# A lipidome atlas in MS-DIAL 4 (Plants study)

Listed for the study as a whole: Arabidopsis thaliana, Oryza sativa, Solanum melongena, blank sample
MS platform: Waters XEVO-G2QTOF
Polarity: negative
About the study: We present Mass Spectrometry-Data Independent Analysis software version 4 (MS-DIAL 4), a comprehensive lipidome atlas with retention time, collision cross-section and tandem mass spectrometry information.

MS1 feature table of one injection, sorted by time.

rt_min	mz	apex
10.72	130.039	3.1e2
10.72	124.053	4.4e2
10.72	231.934	4.2e2
10.72	144.878	4.0e2
10.72	144.926	2.6e2
10.72	756.437	2.5e2
10.72	937.537	3.4e2
10.72	201.952	2.5e2
10.73	670.447	2.8e2
10.73	130.994	2.6e2
10.73	322.718	3.5e2
10.74	697.476	4.5e2
10.74	148.054	3.2e2
10.74	377.270	2.5e2
10.74	694.457	2.6e2
10.75	938.542	2.5e2
10.75	156.984	3.2e2
10.76	123.058	4.9e2
10.76	197.809	4.5e2
10.76	148.051	3.0e2
10.76	221.844	3.0e2
10.76	160.893	2.5e2
10.77	231.929	3.7e2
10.77	136.055	3.4e2
10.78	159.977	5.8e2
10.78	134.036	3.9e2
10.78	195.811	3.1e2
10.78	146.967	5.0e2
10.79	257.818	3.4e2
10.79	187.940	4.8e2
10.79	136.051	3.9e2
10.79	127.048	3.4e2
10.80	322.720	3.8e2
10.80	125.034	2.7e2
10.80	107.025	2.5e2
10.81	130.042	4.4e2
10.81	258.894	3.1e2
10.81	148.050	3.2e2
10.81	670.454	3.0e2
10.81	204.940	2.5e2
